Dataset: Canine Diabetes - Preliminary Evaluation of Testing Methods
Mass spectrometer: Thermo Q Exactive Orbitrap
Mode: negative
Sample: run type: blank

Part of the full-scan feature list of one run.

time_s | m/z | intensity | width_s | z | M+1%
657 | 158.9785 | 1.5e5 | 329 | - | -
659 | 229.1443 | 1.5e5 | 2 | 1 | 13
663 | 449.2755 | 2.2e5 | 4 | 1 | 26
664 | 365.2097 | 1.5e5 | 2 | 1 | 19
664 | 91.0032 | 9.9e6 | 886 | - | -
664 | 329.2330 | 3.5e6 | 2 | 1 | 19
664 | 397.2204 | 2.4e5 | 2 | 1 | 20
664 | 89.0241 | 1.5e5 | 6 | - | -
670 | 89.0241 | 1.4e5 | 58 | - | -
673 | 169.0870 | 1.1e6 | 3 | 1 | 10
674 | 92.0066 | 2.5e5 | 457 | - | -
675 | 213.0152 | 4.5e5 | 7 | 1 | 8
677 | 227.1288 | 1.6e5 | 2 | 1 | 14
690 | 243.1599 | 1.7e5 | 2 | 1 | 15
699 | 329.2331 | 2.7e6 | 3 | 1 | 20
699 | 397.2204 | 1.9e5 | 3 | 1 | 21
720 | 309.1706 | 2.0e5 | 2 | 1 | 18
726 | 146.9659 | 1.7e5 | 98 | - | -
727 | 293.1757 | 3.8e6 | 2 | 1 | 19
727 | 167.9316 | 1.7e5 | 82 | - | -
727 | 361.1630 | 2.5e5 | 2 | 1 | 19
730 | 309.1706 | 5.5e5 | 2 | 1 | 19
731 | 129.9758 | 1.9e5 | 169 | - | -
731 | 207.1389 | 2.1e5 | 3 | 1 | 14
737 | 82.9536 | 3.5e5 | 223 | - | -
740 | 435.2961 | 1.6e5 | 2 | 1 | 25
742 | 119.9470 | 1.6e5 | 170 | - | -
745 | 309.1706 | 1.5e5 | 3 | 1 | 18
750 | 309.1706 | 2.4e5 | 2 | 1 | 20
754 | 191.1076 | 4.1e5 | 3 | 1 | 12
756 | 239.1287 | 6.1e5 | 2 | 1 | 14
760 | 311.1862 | 5.6e5 | 3 | 1 | 18
761 | 315.2537 | 2.4e5 | 2 | 1 | 20
762 | 106.0409 | 3.0e5 | 2 | - | -
763 | 92.0249 | 1.5e5 | 30 | - | -
764 | 412.9661 | 2.8e5 | 7 | 1 | 10
765 | 106.0409 | 3.1e5 | 2 | 1 | 5
765 | 83.0246 | 2.1e5 | 2 | - | -
766 | 293.1757 | 6.9e6 | 2 | 1 | 19
766 | 190.9283 | 7.0e5 | 463 | 1 | 5
